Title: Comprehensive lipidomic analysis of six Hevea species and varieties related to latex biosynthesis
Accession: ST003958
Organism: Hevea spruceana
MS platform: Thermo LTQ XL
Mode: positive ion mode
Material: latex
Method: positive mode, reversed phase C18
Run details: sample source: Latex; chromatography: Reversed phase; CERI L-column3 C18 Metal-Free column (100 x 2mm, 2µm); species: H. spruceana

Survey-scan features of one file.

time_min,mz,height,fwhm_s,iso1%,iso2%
1.51,341.1,3.4e3,15,-,-
1.65,996.6,8.6e3,6,-,-
1.72,341.1,2.7e3,8,-,-
1.72,1146.6,2.7e3,32,-,-
1.78,755.5,4.4e3,8,-,-
1.80,786.5,5.7e3,12,-,-
1.80,698.4,3.3e3,13,-,-
1.81,598.4,3.6e3,10,-,-
1.81,209.1,1.8e3,4,-,-
1.84,341.1,3.4e3,10,-,-
1.85,882.6,6.2e3,18,-,-
1.86,503.1,3.4e3,24,-,-
1.86,219.2,2.1e3,5,-,-
1.94,1181.1,2.3e3,9,-,-
1.96,503.1,3.2e3,6,-,-
1.99,429.1,4.9e3,121,-,-
2.00,221.1,3.7e3,8,-,-
2.01,202.1,1.6e3,11,-,-
2.09,341.1,3.3e3,25,-,-
2.09,225.1,2.4e3,13,-,-
2.15,221.1,4.9e3,11,-,-
2.24,1163.6,2.3e3,18,-,-
2.26,299.1,5.6e3,45,-,-
2.40,503.1,5.4e3,20,-,-
2.42,415.2,4.6e3,10,-,-
2.42,341.1,3.6e3,13,-,-
2.46,504.1,2.7e3,11,-,-
2.47,416.0,2.1e3,5,-,-
2.51,429.1,4.3e3,23,-,-
2.51,341.1,3.5e3,9,-,-
2.51,485.2,2.7e3,11,-,-
2.62,581.4,4.0e3,9,-,-
2.69,341.1,3.3e3,17,-,-
2.70,359.0,4.6e3,99,-,-
2.73,355.1,8.5e3,91,-,-
2.73,225.1,2.1e3,18,-,-
2.84,263.1,8.6e3,12,-,-
2.84,207.1,5.0e3,14,-,-
2.84,221.1,4.1e3,68,-,-
2.89,438.2,4.6e3,11,-,-
2.89,1181.1,1.9e3,19,-,-
2.92,295.1,3.2e3,18,-,-
2.92,356.1,2.4e3,15,-,-
2.97,341.1,2.9e3,11,-,-
3.06,341.1,3.0e3,8,-,-
3.09,1106.6,3.4e3,166,-,-
3.09,219.2,3.1e3,13,-,-
3.22,438.2,5.0e3,32,-,-
3.26,223.1,2.7e3,12,-,-
3.26,503.1,2.5e3,17,-,-
3.37,1146.6,2.8e3,120,-,-
3.53,341.1,2.7e3,8,-,-
3.54,356.1,2.3e3,9,-,-
3.54,225.0,2.1e3,11,-,-
3.58,221.1,5.2e3,23,-,-
3.73,355.1,9.3e3,23,-,-
3.77,415.0,6.3e3,111,-,-
3.87,453.2,2.4e3,8,-,-
3.87,416.2,2.2e3,9,-,-
3.92,299.1,5.9e3,20,-,-
3.94,225.0,2.1e3,14,-,-
3.94,203.1,1.9e3,4,-,-
4.00,281.1,3.1e3,8,-,-
4.02,503.1,3.9e3,32,-,-
4.08,341.1,4.4e3,6,-,-
4.14,223.1,2.2e3,27,-,-
4.15,341.1,3.0e3,3,-,-
4.18,1129.9,5.9e3,97,-,-
4.22,341.1,3.0e3,4,-,-
4.23,355.1,8.7e3,13,-,-
4.26,341.1,3.3e3,4,-,-
4.29,429.1,4.7e3,97,-,-
4.42,341.1,3.4e3,10,-,-
4.43,1146.6,2.3e3,7,-,-
4.43,225.0,2.1e3,4,-,-
4.45,223.1,3.1e3,7,-,-
4.47,341.1,3.7e3,6,-,-
4.47,322.1,2.4e3,6,-,-
4.51,281.1,4.7e3,33,-,-
4.56,355.1,8.0e3,10,-,-
4.56,341.1,3.1e3,6,-,-
4.56,281.2,2.4e3,6,-,-
4.57,299.1,6.2e3,21,-,-
4.65,322.0,1.5e3,3,-,-
4.67,341.1,3.0e3,6,-,-
4.71,1181.1,2.3e3,6,-,-
4.74,281.1,2.0e3,3,-,-
4.76,429.1,5.2e3,38,-,-
4.78,356.1,2.3e3,8,-,-
4.85,415.0,6.3e3,84,-,-
4.86,503.1,3.4e3,57,-,-
4.86,223.1,2.3e3,6,-,-
4.89,503.1,3.8e3,8,-,-
4.89,1146.6,2.6e3,42,-,-
4.90,341.1,3.8e3,5,-,-
4.92,1106.7,3.8e3,124,-,-
4.93,281.1,3.1e3,8,-,-
4.94,359.0,4.5e3,81,-,-
5.06,221.1,4.3e3,34,-,-
5.09,341.1,3.4e3,17,-,-
5.11,238.9,1.6e3,6,-,-
5.13,299.1,6.0e3,36,-,-
5.14,219.2,1.6e3,3,-,-
5.19,503.1,2.9e3,15,-,-
5.23,209.0,1.9e3,5,-,-
5.26,281.1,6.0e3,12,-,-
5.26,225.0,1.7e3,5,-,-
5.29,221.1,4.5e3,8,-,-
5.31,223.0,3.4e3,6,-,-
5.37,341.1,4.2e3,13,-,-
5.38,1146.6,2.2e3,6,-,-
5.43,503.1,3.5e3,14,-,-
5.53,1146.6,2.2e3,8,-,-
5.56,299.1,6.1e3,26,-,-
5.56,281.1,2.2e3,4,-,-
5.61,221.1,4.8e3,14,-,-
5.61,341.1,3.6e3,11,-,-
5.68,225.0,2.2e3,6,-,-
5.68,1163.7,2.1e3,10,-,-
5.72,341.1,3.2e3,6,-,-
5.73,209.1,1.7e3,8,-,-
5.77,503.1,4.6e3,22,-,-
5.78,221.1,4.0e3,8,-,-
5.79,503.1,3.7e3,141,-,-
5.81,341.1,3.6e3,3,-,-
5.86,341.1,2.5e3,4,-,-
5.90,355.1,7.9e3,6,-,-
5.92,341.1,3.4e3,6,-,-
5.92,223.1,2.5e3,9,-,-
5.94,225.1,2.6e3,15,-,-
5.94,382.0,1.9e3,3,-,-
5.97,355.1,8.8e3,58,-,-
5.97,221.1,5.0e3,8,-,-
6.04,341.1,3.6e3,6,-,-
6.06,359.0,4.9e3,17,-,-
6.09,341.1,4.2e3,7,-,-
6.11,203.1,2.4e3,8,-,-
6.14,1163.7,2.3e3,22,-,-
6.15,1146.6,2.6e3,20,-,-
6.18,223.0,2.0e3,6,-,-
6.21,341.1,3.7e3,3,-,-
6.21,219.2,2.0e3,5,-,-
6.23,225.0,2.0e3,9,-,-
6.24,281.1,2.4e3,8,-,-
6.25,281.1,4.3e3,18,-,-
6.30,341.1,3.3e3,14,-,-
6.31,219.2,2.3e3,10,-,-
6.32,299.1,5.7e3,19,-,-
6.39,300.4,1.7e3,6,-,-
6.42,203.2,2.1e3,9,-,-
6.43,1146.6,3.2e3,20,-,-
6.43,415.1,1.9e3,5,-,-
6.43,416.0,1.9e3,6,-,-
6.44,429.1,5.4e3,64,-,-
6.44,281.0,4.3e3,57,-,-
6.46,219.8,1.3e3,7,-,-
6.54,583.2,2.5e3,5,-,-
6.57,281.1,2.7e3,12,-,-
6.59,504.1,2.7e3,7,-,-
6.59,356.1,2.4e3,8,-,-
6.63,1146.6,2.3e3,10,-,-
6.64,1181.1,2.4e3,5,-,-
6.64,295.1,1.8e3,4,-,-
6.65,221.1,3.3e3,10,-,-
6.67,341.1,3.2e3,18,-,-
6.74,219.2,2.9e3,23,-,-
6.79,225.0,1.4e3,5,-,-
6.80,223.0,2.6e3,18,-,-
6.81,281.2,3.0e3,14,-,-
6.84,1129.9,5.5e3,67,-,-
6.88,341.1,4.4e3,8,-,-
6.92,1106.7,3.4e3,41,-,-
6.92,487.3,1.8e3,6,-,-
6.95,583.2,2.6e3,6,-,-
7.02,1303.3,2.0e3,10,-,-
7.03,504.1,2.5e3,18,-,-
7.08,223.1,2.1e3,4,-,-
7.10,341.1,4.2e3,8,-,-
7.11,415.1,2.3e3,4,-,-
7.15,221.1,3.8e3,8,-,-
7.17,341.1,3.5e3,6,-,-
7.18,1181.1,2.1e3,6,-,-
7.22,415.0,6.4e3,36,-,-
7.22,299.1,5.9e3,10,-,-
7.23,519.1,2.6e3,17,-,-
7.25,359.0,5.2e3,45,-,-
7.25,209.1,1.9e3,3,-,-
7.29,429.1,6.3e3,38,-,-
7.31,519.1,3.2e3,23,-,-
7.31,504.2,2.5e3,9,-,-
7.35,790.4,3.0e3,10,-,-
7.36,341.1,4.7e3,22,-,-
7.37,225.0,2.6e3,15,-,-
7.42,219.1,2.5e3,6,-,-
7.44,503.1,7.7e3,96,-,-
7.45,299.1,6.4e3,13,-,-
7.46,355.1,8.2e3,37,-,-
7.53,208.0,1.3e3,5,-,-
7.55,225.1,2.4e3,6,-,-
7.56,221.1,3.5e3,9,-,-
7.60,341.1,3.7e3,7,-,-
7.66,1181.1,2.4e3,10,-,-
7.70,1146.6,3.0e3,70,-,-
7.74,281.1,4.9e3,6,-,-
7.75,487.3,2.8e3,19,-,-
7.77,341.1,5.4e3,17,-,-
7.79,223.1,3.3e3,15,-,-
7.80,415.1,2.0e3,7,-,-
7.82,219.2,2.4e3,7,-,-
7.84,225.1,1.9e3,10,-,-
7.95,341.1,3.8e3,10,-,-
7.95,281.1,2.1e3,9,-,-
7.96,595.2,5.6e3,13,-,-
8.00,1106.7,3.8e3,148,-,-
8.03,519.1,3.7e3,31,-,-
8.05,583.2,3.6e3,72,-,-
8.05,203.1,2.4e3,14,-,-
8.06,223.1,3.5e3,19,-,-
8.07,596.2,2.1e3,12,-,-
8.13,503.1,6.2e3,10,-,-
8.15,416.0,2.0e3,12,-,-
8.17,401.1,2.0e3,7,-,-
8.19,519.1,3.2e3,22,-,-
8.20,281.1,2.2e3,6,-,-
8.23,209.1,1.9e3,7,-,-
8.24,281.0,4.2e3,28,-,-
8.24,341.1,4.1e3,6,-,-
8.27,429.1,4.4e3,19,-,-
8.27,532.3,3.9e3,21,-,-
8.33,219.2,2.8e3,11,-,-
8.33,401.1,1.8e3,6,-,-
8.34,504.2,2.6e3,6,-,-
8.36,429.1,4.1e3,17,-,-
8.36,223.1,3.5e3,3,-,-
8.36,639.2,2.4e3,6,-,-
8.37,221.1,3.9e3,17,-,-
8.38,503.1,6.9e3,59,-,-
8.38,745.3,2.5e3,6,-,-
8.41,1146.6,3.2e3,24,-,-
8.43,596.2,2.9e3,13,-,-
8.43,1163.6,2.2e3,7,-,-
8.44,281.1,3.0e3,8,-,-
8.48,355.1,8.5e3,57,-,-
8.50,223.1,5.0e3,35,-,-
8.51,341.1,5.2e3,9,-,-
8.53,791.4,3.3e3,13,-,-
8.56,219.2,3.1e3,7,-,-
8.57,504.1,2.6e3,8,-,-
8.58,355.1,8.6e3,42,-,-
8.58,221.1,4.6e3,16,-,-
8.62,359.0,4.8e3,26,-,-
8.62,519.2,2.6e3,22,-,-
8.64,547.3,3.1e3,12,-,-
8.67,341.1,6.4e3,20,-,-
8.67,219.2,2.4e3,14,-,-
8.74,551.4,8.8e3,7,27,-
8.74,639.2,3.4e3,19,-,-
8.75,203.1,1.7e3,7,-,-
8.78,415.1,2.9e3,11,-,-
8.85,1129.9,5.7e3,220,-,-
8.85,225.0,2.9e3,24,-,-
8.89,341.1,4.6e3,8,-,-
8.89,597.3,2.1e3,9,-,-
8.93,359.0,5.1e3,28,-,-
8.94,745.3,4.2e3,105,-,-
8.94,791.4,3.5e3,21,-,-
8.98,519.1,3.0e3,17,-,-
9.00,639.2,4.5e3,23,-,-
9.00,382.0,1.6e3,8,-,-
9.01,221.1,4.1e3,28,-,-
9.02,596.2,4.1e3,48,-,-
9.02,281.1,3.5e3,37,-,-
9.03,209.1,2.3e3,17,-,-
9.06,767.3,3.5e3,39,-,-
9.11,557.3,6.9e3,16,-,-
9.16,790.4,7.9e3,54,-,-
9.16,571.4,5.8e3,10,-,-
9.16,717.3,4.8e3,15,-,-
9.16,613.4,2.6e3,10,-,-
9.20,492.3,7.3e3,10,-,-
9.20,258.1,6.8e3,9,-,-
9.20,346.3,5.8e3,10,-,-
9.20,649.3,5.5e3,16,-,-
9.20,763.3,3.9e3,22,-,-
9.20,746.4,2.5e3,13,-,-
9.23,671.3,5.3e3,10,-,-
9.26,331.2,2.2e3,10,-,-
9.27,341.1,5.9e3,13,-,-
9.28,349.2,2.5e3,4,-,-
9.31,762.3,4.7e3,30,-,-
9.33,219.2,2.9e3,11,-,-
9.33,519.2,1.9e3,9,-,-
9.36,1146.6,2.3e3,24,-,-
9.39,1031.5,4.0e3,35,-,-
9.44,595.2,8.2e3,123,-,-
9.45,1032.5,4.3e3,7,-,-
9.45,281.1,3.6e3,78,-,-
9.46,431.2,4.9e3,15,-,-
9.46,504.2,2.5e3,4,-,-
9.46,401.1,2.4e3,10,-,-
9.48,341.1,4.3e3,8,-,-
9.51,231.1,1.4e3,4,-,-
9.52,639.2,4.3e3,16,-,-
9.53,621.2,3.3e3,67,-,-
9.57,547.4,2.3e3,15,-,-
9.59,790.4,6.5e3,15,53,-
9.59,503.1,6.2e3,80,-,-
9.60,487.3,8.1e3,82,38,-
9.70,219.2,2.2e3,25,-,-
9.73,532.4,8.9e3,54,40,-
9.73,265.3,7.3e3,9,-,-
9.76,339.3,4.3e3,9,-,-
9.85,283.3,7.1e3,13,-,-
9.85,767.3,2.6e3,15,-,-
9.96,331.2,3.9e3,32,-,-
9.98,299.1,7.0e3,78,-,-
9.98,639.2,6.3e3,32,-,-
9.98,311.3,4.8e3,17,-,-
9.98,223.1,4.7e3,69,-,-
9.98,993.4,4.5e3,15,-,-
9.98,225.0,2.9e3,72,-,-
10.04,1038.5,7.9e3,35,68,-
10.07,1106.6,3.2e3,22,-,-
10.10,341.1,5.0e3,14,-,-
10.10,497.2,5.0e3,84,-,-
10.10,994.4,3.4e3,13,-,-
10.10,219.2,2.8e3,35,-,-
10.11,1296.6,3.8e3,24,-,-
10.11,705.4,2.6e3,4,-,-
10.14,401.1,2.9e3,86,-,-
10.17,1106.7,3.3e3,55,-,-
10.17,594.6,2.9e3,33,-,-
10.17,1040.5,2.9e3,14,-,-
10.24,639.2,4.7e3,65,-,-
10.24,281.0,4.2e3,79,-,-
10.38,249.1,2.2e3,21,-,-
10.43,355.1,9.4e3,78,-,-
10.44,1011.5,7.6e3,16,-,-
10.53,532.4,6.1e3,18,-,-
10.53,341.1,5.6e3,25,-,-
10.53,371.1,3.6e3,58,-,-
10.56,519.2,2.4e3,39,-,-
10.59,481.3,8.8e3,12,-,-
10.59,339.3,8.0e3,12,-,-
10.59,415.1,3.2e3,14,-,-
10.64,225.0,2.8e3,16,-,-
10.70,1146.6,2.6e3,67,-,-
10.71,341.1,5.4e3,10,-,-
10.71,209.1,2.6e3,14,-,-
10.71,203.1,2.4e3,11,-,-
10.72,219.2,3.7e3,16,-,-
10.72,1287.6,3.4e3,9,-,-
10.75,356.1,3.0e3,13,-,-
10.77,519.1,2.9e3,20,-,-
10.78,1286.6,7.3e3,10,-,-
10.78,341.1,6.3e3,5,-,-
10.78,487.3,4.5e3,29,-,-
10.78,297.1,2.3e3,14,-,-
10.83,1263.5,4.0e3,15,-,-
10.83,579.2,2.1e3,8,-,-
10.84,331.2,3.8e3,11,-,-
10.85,209.1,2.3e3,12,-,-
10.95,256.3,6.9e3,9,-,-
10.98,281.1,4.7e3,30,-,-
10.98,415.1,3.0e3,14,-,-
11.04,675.4,2.5e3,7,-,-
11.04,203.1,2.2e3,7,-,-
11.05,595.2,5.5e3,53,41,-
11.05,702.5,4.7e3,10,-,-
11.05,574.6,3.9e3,31,-,-
11.06,341.1,6.3e3,7,-,-
11.06,731.2,2.7e3,22,-,-
11.09,1146.6,2.4e3,7,-,-
11.12,225.0,2.7e3,21,-,-
11.12,504.1,2.3e3,15,-,-
11.13,221.1,4.6e3,7,-,-
11.18,1106.7,3.5e3,133,-,-
11.19,299.1,5.5e3,25,-,-
11.20,341.1,5.6e3,17,-,-
11.20,339.3,3.5e3,10,-,-
11.24,1129.9,5.4e3,56,-,-
11.24,762.3,3.4e3,14,-,-
11.24,519.2,3.0e3,41,-,-
11.40,1506.7,8.2e3,20,87,-
11.41,579.2,2.5e3,16,-,-
11.43,359.0,4.9e3,98,-,-
11.43,745.3,4.2e3,78,-,-
11.43,349.2,2.7e3,25,-,-
11.44,1031.5,2.7e3,17,-,-
11.48,523.3,6.3e3,12,-,-
11.48,532.4,4.2e3,127,-,-
11.53,265.3,5.6e3,12,-,-
11.53,356.1,2.6e3,21,-,-
11.58,341.1,5.3e3,13,-,-
11.58,359.0,5.0e3,31,-,-
11.58,309.2,4.9e3,18,-,-
11.58,401.1,3.3e3,70,-,-
11.63,205.0,1.7e3,11,-,-
11.64,299.1,6.2e3,28,-,-
11.64,429.1,5.6e3,113,-,-
